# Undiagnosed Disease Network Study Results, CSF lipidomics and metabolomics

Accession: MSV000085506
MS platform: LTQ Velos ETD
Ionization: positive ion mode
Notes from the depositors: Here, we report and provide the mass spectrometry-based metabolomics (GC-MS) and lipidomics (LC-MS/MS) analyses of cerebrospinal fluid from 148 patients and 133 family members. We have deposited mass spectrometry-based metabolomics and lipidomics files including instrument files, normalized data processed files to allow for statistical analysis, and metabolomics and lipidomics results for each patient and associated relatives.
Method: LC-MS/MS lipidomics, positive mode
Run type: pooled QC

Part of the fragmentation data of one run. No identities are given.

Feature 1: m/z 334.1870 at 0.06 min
strong (>30%): 317.2473 316.2743 171.0674 169.1548 115.1028 113.1101 101.0612 97.0744
medium (5-30%): 315.1953 299.2289 298.3243 277.0632 275.1511 274.1789 271.1052 267.1309 257.0600 249.0157 229.0543 204.1424 187.1297 185.1576 173.1520 167.0831 157.0962 155.1324 153.1768 149.0688 141.1857 139.0701 131.1442 127.1233 123.0664 111.1352 109.1074 99.1362

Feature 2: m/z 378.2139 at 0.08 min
strong (>30%): 360.1181 292.0705 285.7245 274.3422 221.0093 220.9870 167.1269 141.0910 123.0804 115.0755 115.0662 113.0148 108.0908 101.0598 99.0442 97.0648

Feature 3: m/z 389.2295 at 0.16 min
strong (>30%): 372.1897 371.1814 329.1506
medium (5-30%): 354.2116 353.2690 346.9016 344.7057 343.1466 333.1598 332.2660 331.2109 325.9218 311.3496 301.0789 291.1248 285.0972 283.2550 271.2300 269.0919 257.2559 227.1962 207.0373 195.1277 182.8802 169.1028
weak (<5%): 361.2239 358.3536 327.1216 307.0035 277.0730 249.2826 229.1249 191.2383 189.0997 186.1767 139.0157

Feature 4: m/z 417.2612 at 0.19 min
strong (>30%): 400.9668 400.2681 399.1298 357.2134
medium (5-30%): 389.0341 385.1788 382.1667 374.1361 373.1139 371.1313 369.4005 361.1976 359.1266 355.1699 354.2911 343.2622 341.9541 335.1338 333.1253 329.2301 319.2664 313.2548 297.1855 293.1582 287.2250 285.0529 283.2911 270.9896 269.1210 255.2188 247.0344 211.1907 197.1447 139.1311 137.1393 123.0540

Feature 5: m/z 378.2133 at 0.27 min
strong (>30%): 360.1841 354.9216 310.9720 277.1640 256.2761 232.1177 141.0910 134.1586 125.0603 113.0589 105.9916 99.0442 97.0647

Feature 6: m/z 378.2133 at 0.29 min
strong (>30%): 361.1676 360.1245 343.1480 98.9818
medium (5-30%): 346.1860 342.3298 337.2415 336.0670 320.2207 318.7969 317.9911 317.3070 314.8604 303.1789 301.1563 300.3458 292.7367 248.2078 230.2389 223.2220 204.8891 195.0994 192.1529 183.0777 171.1873 165.1732 157.0910 140.9805 137.0742 125.1125 123.1174 115.1108 111.0658 101.0878 97.1120 93.1158

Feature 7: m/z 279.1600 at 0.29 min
strong (>30%): 279.1581
medium (5-30%): 261.1869 261.1498 261.1121 243.1376 233.1537 233.1164 219.1017 149.0239 137.0957 123.0806 111.0442
weak (<5%): 273.0608 265.1300 240.8896 237.1486 229.9254 221.1163 215.1416 201.0926 191.1438 179.1075 163.1119 151.0749 149.0958 125.0965 121.1011 120.8403 109.0652 99.0438 95.0650

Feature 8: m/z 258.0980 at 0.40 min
strong (>30%): 241.1927
medium (5-30%): 240.0617 223.1349 213.1875 198.1199

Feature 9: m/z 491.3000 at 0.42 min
strong (>30%): 474.3044 473.1577 403.2970
medium (5-30%): 481.8451 457.3601 456.3169 455.0317 448.4926 447.2583 444.7611 438.3921 435.2246 433.2626 432.1803 431.2358 417.2006 414.3263 407.0528 406.1853 401.2209 393.0841 391.2652 387.2721 372.3289 371.2718 361.2403 347.2754 343.2634 337.2455 307.2374 295.1898 285.2536 277.2103 269.2074 211.2451 181.1255

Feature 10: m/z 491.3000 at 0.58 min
strong (>30%): 433.8278 304.9832 278.8129 181.0813 136.1026 101.1114

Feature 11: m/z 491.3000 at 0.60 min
strong (>30%): 474.2795 473.1706 433.2224 431.1552
medium (5-30%): 472.4633 457.2438 456.1750 455.2619 449.1488 448.0851 447.1505 435.2278 434.1240 432.0851 429.2238 427.4542 417.1964 414.2522 409.0905 407.2426 403.2650 371.2295 369.3765 361.1318 359.0638 357.3746 351.1314 345.2419 329.1985 319.2216 301.2112 289.1097 285.2012 277.1312 245.0358 169.1386

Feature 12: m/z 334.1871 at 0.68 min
strong (>30%): 317.1487 316.3280 170.9769 113.0165 101.0117 97.1358
medium (5-30%): 299.2212 290.1850 275.2307 274.2154 271.2765 267.2531 257.1374 247.0863 243.1960 241.1585 227.1962 225.1790 204.1426 189.1460 173.1628 169.1655 167.0717 157.1317 155.1531 153.1142 148.9712 141.0456 139.1290 131.1363 127.1294 125.1102 123.0304 111.0390 99.1078
weak (<5%): 187.0250

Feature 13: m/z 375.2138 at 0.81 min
strong (>30%): 358.2687 357.2928
medium (5-30%): 340.1991 339.3004 333.3625 331.0497 319.1272 317.0577 316.1069 315.0320 303.1204 301.3239 298.2948 287.1995 256.0215 243.0924 231.2057 227.0995 217.1900 213.0363 211.1111 189.2197 181.0990 133.1250
weak (<5%): 361.9603 321.1592 313.0432 310.8960 293.0113 271.1744 265.0365 177.7992 109.0488

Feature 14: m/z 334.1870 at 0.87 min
strong (>30%): 317.1890 171.1531 113.0597 101.1188
medium (5-30%): 316.0966 299.1406 289.2466 275.0984 271.1591 267.2285 257.1813 249.0978 247.2724 243.1979 229.1381 204.1340 187.0795 183.1148 173.1358 169.1555 167.0720 157.1249 155.0376 149.1320 141.0664 131.0592 123.1188 115.0403 111.1399 109.0956
weak (<5%): 307.2353 306.3766 290.1081 193.0273 165.1754 139.1554

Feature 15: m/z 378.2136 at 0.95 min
strong (>30%): 360.2176 360.1177 326.6863 235.8354 207.0617 196.2215 136.9934 131.0708 123.1631 123.0807 115.0760 99.0438 97.0653

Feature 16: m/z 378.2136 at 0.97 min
strong (>30%): 361.2033 360.2795 343.2043 337.2534 115.1149
medium (5-30%): 368.8663 350.2257 342.1600 334.3144 325.1322 319.0353 318.3505 315.1758 301.1419 296.1184 290.3578 248.2333 242.9785 235.1846 232.1811 229.0507 181.0663 168.1694 157.1547 149.1222 141.1712 137.1639 125.0757 123.1346 113.0813 111.1328 107.0170 101.0809 99.0298 97.0826 95.1248

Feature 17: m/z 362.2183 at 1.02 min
strong (>30%): 345.1409
medium (5-30%): 344.1721 327.1380 318.8975 302.1956 295.2333 285.2044 277.1693 157.1666 141.0830 113.0978 99.0943 97.0972
weak (<5%): 326.3380 303.0997 115.0686 111.1290 95.0836

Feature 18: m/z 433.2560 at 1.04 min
strong (>30%): 416.2384 415.1815 373.0383 320.9432
medium (5-30%): 398.4064 397.2740 391.1799 389.2321 388.4481 387.2779 376.8364 375.2845 374.1266 371.0125 359.2215 351.0920 349.0869 345.1154 331.2028 329.1676 322.9258 318.8162 313.2794 307.1693 302.3228 301.2507 293.1368 289.2328 285.3234 275.1994 250.9331 217.1770 211.0847 136.9795 127.0485 98.9402

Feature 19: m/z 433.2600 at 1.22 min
strong (>30%): 416.2001 415.1682 389.1083 373.0532 320.9480
medium (5-30%): 424.0857 405.0864 401.0783 397.2594 391.0524 390.1202 387.8850 387.1946 375.3182 374.6650 371.1392 369.9766 359.1665 351.1513 348.1754 345.0487 329.0197 327.0826 323.0249 319.1218 313.1159 311.0581 303.1845 289.1759 275.2074 209.0631 197.0035 154.0768 141.0630 137.0672 127.1550

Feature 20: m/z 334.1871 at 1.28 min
strong (>30%): 317.1494 171.1075 101.1204 97.1090
medium (5-30%): 316.0616 299.1258 275.1622 274.2578 270.9957 267.1115 263.1967 257.1515 249.0874 204.1467 187.0399 183.1181 181.1873 167.1245 157.0881 155.1366 149.1483 139.0413 137.1228 131.1170 125.0475 123.1479 113.0721 111.1268 109.0958 99.1180 95.1122
weak (<5%): 306.1631 298.3416 229.2429 199.1960 173.1651

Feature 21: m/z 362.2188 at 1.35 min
strong (>30%): 362.2206 345.1486 344.2174
medium (5-30%): 327.2128 317.2401 302.0423 299.2344 285.1498 169.0866 157.1396 123.0548 113.0441 101.1094 99.1103 97.1298
weak (<5%): 319.0795 305.1153 303.0261 275.1189 210.8192 181.1530

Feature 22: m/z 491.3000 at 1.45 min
strong (>30%): 474.2202 473.2537 472.5723 456.2249 446.9996 431.2343
medium (5-30%): 482.9300 455.1480 447.9946 445.2652 443.2639 438.1403 433.3310 432.1009 429.1161 428.1472 417.1826 415.2909 414.2832 409.1089 407.0010 405.9191 403.2667 401.1714 392.8047 391.2162 377.0296 361.1615 333.2108 318.3800 286.2113 271.1176 269.2382 245.1092 229.1924 123.1139

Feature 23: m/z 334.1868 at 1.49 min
strong (>30%): 317.1170 316.1894 171.0940 169.1819 113.1031 101.0535
medium (5-30%): 299.1732 276.9512 274.0717 271.1426 257.2491 225.2393 204.1475 187.1223 167.0683 157.1591 155.1511 149.0446 141.1482 139.1024 131.0701 127.0770 123.0318 115.0586 111.0985 109.0668 99.0608 97.1092
weak (<5%): 290.1815 289.1816 267.1268 246.1657 181.1440

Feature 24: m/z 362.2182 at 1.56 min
strong (>30%): 345.1585
medium (5-30%): 344.1037 327.1990 303.1379 302.3452 285.0443 157.1552 113.1010 99.1089 97.1320
weak (<5%): 319.1276 123.0490

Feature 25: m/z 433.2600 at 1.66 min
strong (>30%): 416.2963 415.2574 373.0251 322.9508 321.0260
medium (5-30%): 417.5073 405.1654 399.2350 398.2505 397.3030 391.2712 389.9939 389.1797 375.3579 374.0015 371.3393 359.2954 356.4350 345.1815 340.2103 334.9080 319.0695 315.1769 313.1088 307.2502 305.3721 303.2671 289.0804 285.1776 275.1799 271.1769 251.2203 222.2387 213.0983 211.1298 99.1203

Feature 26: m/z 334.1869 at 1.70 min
strong (>30%): 317.1719 171.0605 101.0843
medium (5-30%): 316.1767 299.2348 257.1917 187.1024 173.0504 169.0348 167.1575 157.0431 155.0603 149.0956 141.1127 139.0534 131.1305 125.0398 123.0565 115.0883 111.1075 99.1046 97.0176 95.1177
weak (<5%): 276.2314 271.0778 263.1596 204.2164 183.1876 181.1737 129.1299 127.1140

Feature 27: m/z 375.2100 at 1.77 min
strong (>30%): 358.2534 357.1490 315.0828
medium (5-30%): 359.0783 340.2279 339.2785 333.2551 331.0376 321.1412 319.1250 317.1097 313.1733 305.0962 298.2760 297.1317 295.2843 293.2056 291.1483 287.1090 285.2466 277.0830 275.1097 270.8275 245.1256 244.0076 163.1739 141.1833 123.0416
weak (<5%): 301.1308 283.0368 278.2067 239.2000 224.1622 205.1891 199.1294 133.1229

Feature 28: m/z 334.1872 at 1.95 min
strong (>30%): 317.1436 171.0945 101.0702 97.0529
medium (5-30%): 316.1932 299.1397 275.1599 274.2228 271.1417 267.2084 257.0942 247.1665 227.2091 204.1808 189.0596 187.1555 183.1947 173.1367 169.0630 167.1523 157.0736 155.1739 149.0267 147.0707 141.0834 139.1359 137.0574 131.1383 127.1281 125.0555 123.1316 115.1075 113.0340 111.1248 109.0639 99.0544

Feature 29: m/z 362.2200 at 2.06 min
strong (>30%): 345.1677
medium (5-30%): 345.8716 344.2782 327.1661 316.2187 303.1829 302.1516 299.2650 285.1736 232.1376 157.0474 123.0893 115.1299 113.1134 99.0399 97.0680
weak (<5%): 271.0574

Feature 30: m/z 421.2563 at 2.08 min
strong (>30%): 404.1317 403.1558 361.1091
medium (5-30%): 415.6983 415.0702 413.0359 410.0162 409.3655 405.2757 391.0005 385.2910 378.9530 377.2065 375.1629 363.2750 361.9729 360.2190 359.2012 347.2657 333.1928 331.1046 323.1308 319.1978 309.3041 301.1651 290.0782 289.2474 267.1654 263.0647 251.0329 211.1077 201.2195 123.1314
weak (<5%): 349.1545 249.0736 179.1824

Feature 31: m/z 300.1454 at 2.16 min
strong (>30%): 283.1654 282.0787
medium (5-30%): 259.0558 254.2249
weak (<5%): 272.2282 258.1364 255.1470 180.9004

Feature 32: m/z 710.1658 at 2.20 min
strong (>30%): 361.0621 299.1400
medium (5-30%): 591.1321 574.1287 573.1216 405.0521 360.0547
weak (<5%): 592.1396 461.0787 387.0412 363.0408 133.0865

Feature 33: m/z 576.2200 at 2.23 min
strong (>30%): 567.4751 544.2090
medium (5-30%): 559.2654 558.2449 543.4537 526.1757
weak (<5%): 426.1629

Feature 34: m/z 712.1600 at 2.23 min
strong (>30%): 363.0605 299.1399
medium (5-30%): 593.1309 576.1280 575.1211 407.0497 362.0654 361.0625 300.1431
weak (<5%): 463.0774 365.0401 301.1461

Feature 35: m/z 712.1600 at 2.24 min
strong (>30%): 694.1830
medium (5-30%): 693.4041 594.1270 593.1449

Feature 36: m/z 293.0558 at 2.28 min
strong (>30%): 275.0245 260.9964 215.0496 197.0301
medium (5-30%): 243.0521

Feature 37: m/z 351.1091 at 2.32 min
strong (>30%): 210.1291 193.1023 192.0963 191.0902 171.1206 164.1236 163.1173
medium (5-30%): 351.1120 349.3333 333.0874 304.3164 304.1420 303.3092 232.0963 228.8029 211.7783 211.1349 194.1053 184.8325 174.8993 174.1577 172.2228 143.8277
weak (<5%): 148.9180

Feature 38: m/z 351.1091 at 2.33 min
strong (>30%): 333.2169 332.3153 211.1238 210.1211
medium (5-30%): 331.3817 319.1797 318.3562 308.1908 305.3081 303.3563 293.1151 292.2101 291.1357 275.1390 230.2266 218.1767 209.1736 192.1170 171.1591 164.1711 163.2104 159.9998
weak (<5%): 342.0005 315.2054 263.2079 193.1268 172.2018

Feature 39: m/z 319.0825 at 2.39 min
strong (>30%): 302.0847 301.1658
medium (5-30%): 302.7401 300.2807 296.8315 291.1721 287.1436 273.1191 272.1309 214.2339 170.1646 163.1917
weak (<5%): 299.2259 290.2786 284.1511 283.1958 274.8694 265.2110 235.1513 192.1123 156.9218 133.0872

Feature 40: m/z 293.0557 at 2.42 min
strong (>30%): 275.0754 261.0260 215.0656 197.0537
medium (5-30%): 243.0360
